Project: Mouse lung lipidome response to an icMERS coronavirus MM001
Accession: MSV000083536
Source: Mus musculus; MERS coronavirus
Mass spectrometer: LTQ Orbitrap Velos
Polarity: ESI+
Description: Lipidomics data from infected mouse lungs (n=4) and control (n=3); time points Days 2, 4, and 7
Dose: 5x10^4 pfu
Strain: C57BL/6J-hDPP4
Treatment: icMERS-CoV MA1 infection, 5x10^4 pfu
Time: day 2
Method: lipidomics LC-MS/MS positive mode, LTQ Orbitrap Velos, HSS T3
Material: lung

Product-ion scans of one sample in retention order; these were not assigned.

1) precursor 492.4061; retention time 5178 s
# DOMINANT, > 50 %
447.310 / 474.452 / 475.346
# MAJOR, 15–50 %
432.401 / 433.299 / 434.234
# MINOR, 4–15 %
153.148 / 270.172 / 307.357 / 311.315 / 325.305 / 355.324 / 360.324 / 363.294 / 391.269 / 404.468 / 405.350 / 407.427 / 411.477 / 416.418 / 418.282 / 419.263 / 435.492 / 437.267 / 449.356 / 450.432 / 451.353 / 456.506 / 457.351 / 461.326 / 464.475 / 476.119 / 483.267 / 483.913

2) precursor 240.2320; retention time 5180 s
# DOMINANT, > 50 %
180.231 / 181.182 / 222.266
# MAJOR, 15–50 %
182.060 / 223.272
# MINOR, 4–15 %
152.194 / 169.219 / 212.231

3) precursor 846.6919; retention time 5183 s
# DOMINANT, > 50 %
184.093
# MAJOR, 15–50 %
549.565 / 573.621 / 575.769 / 661.805 / 829.852
# MINOR, 4–15 %
547.573 / 601.658 / 786.782 / 787.797 / 828.277 / 828.971

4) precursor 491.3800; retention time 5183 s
# DOMINANT, > 50 %
109.101 / 123.042 / 123.081 / 179.025 / 211.094 / 255.118 / 417.220
# MAJOR, 15–50 %
93.927 / 93.971 / 97.102 / 111.117 / 137.875 / 151.147 / 230.235 / 240.891 / 283.866 / 419.173 / 433.151 / 473.652

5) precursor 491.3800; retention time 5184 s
# DOMINANT, > 50 %
473.468
# MAJOR, 15–50 %
431.435 / 433.302 / 474.472
# MINOR, 4–15 %
123.128 / 235.276 / 270.720 / 403.317 / 407.389 / 409.152 / 415.491 / 417.478 / 429.396 / 430.344 / 432.302 / 434.534 / 435.428 / 445.282 / 447.530 / 455.475 / 475.388 / 483.214

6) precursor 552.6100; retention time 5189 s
# DOMINANT, > 50 %
496.382 / 534.675 / 535.643
# MAJOR, 15–50 %
493.465 / 495.425
# MINOR, 4–15 %
352.437 / 492.286 / 494.506

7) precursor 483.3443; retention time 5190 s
# DOMINANT, > 50 %
465.446 / 466.419
# MAJOR, 15–50 %
227.171 / 423.392 / 424.259 / 425.332
# MINOR, 4–15 %
137.092 / 171.196 / 181.214 / 237.125 / 251.236 / 283.180 / 295.237 / 301.243 / 309.324 / 311.311 / 329.391 / 330.228 / 343.268 / 351.264 / 353.308 / 365.289 / 395.453 / 398.769 / 409.479 / 421.355 / 422.773 / 437.530 / 440.314 / 447.366 / 448.523 / 451.510 / 455.409 / 464.776 / 467.430 / 474.816

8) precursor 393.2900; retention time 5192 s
# DOMINANT, > 50 %
281.204 / 375.367 / 376.317
# MAJOR, 15–50 %
113.122 / 149.023 / 150.042 / 151.079 / 280.263 / 333.342 / 335.284
# MINOR, 4–15 %
115.146 / 154.911 / 167.140 / 168.027 / 169.059 / 179.149 / 193.188 / 205.258 / 233.219 / 239.204 / 261.082 / 263.188 / 279.216 / 331.393 / 334.387 / 347.373 / 349.376 / 351.201 / 357.384 / 358.305 / 365.434 / 377.315

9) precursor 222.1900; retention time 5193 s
# DOMINANT, > 50 %
180.160 / 204.195 / 205.131
# MAJOR, 15–50 %
162.141 / 163.103 / 166.171 / 181.156 / 182.130
# MINOR, 4–15 %
95.107 / 110.119 / 164.136 / 176.172 / 189.948 / 193.165 / 207.234

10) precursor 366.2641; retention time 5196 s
# DOMINANT, > 50 %
348.324 / 349.411
# MAJOR, 15–50 %
279.301 / 307.268 / 309.193
# MINOR, 4–15 %
88.123 / 141.024 / 179.185 / 181.104 / 193.225 / 195.066 / 221.060 / 222.206 / 223.243 / 234.264 / 235.270 / 247.192 / 250.263 / 254.230 / 264.156 / 267.212 / 278.335 / 282.316 / 291.273 / 292.180 / 296.279 / 308.208 / 310.177 / 313.266 / 321.276 / 322.351 / 323.211 / 328.221 / 334.288 / 338.268 / 347.393

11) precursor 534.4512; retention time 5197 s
# DOMINANT, > 50 %
474.872
# MAJOR, 15–50 %
100.977 / 106.951 / 123.117 / 155.939 / 366.000 / 372.977 / 492.882

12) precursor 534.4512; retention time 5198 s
# DOMINANT, > 50 %
516.469 / 517.442
# MAJOR, 15–50 %
447.356 / 449.363 / 474.372 / 475.307 / 476.288 / 498.495
# MINOR, 4–15 %
123.117 / 227.099 / 311.314 / 312.297 / 327.392 / 343.225 / 361.169 / 375.672 / 381.298 / 403.415 / 416.278 / 444.526 / 448.293 / 451.950 / 460.508 / 472.396 / 473.562 / 483.382 / 488.387 / 490.396 / 491.463 / 499.527 / 506.451 / 518.363 / 525.237
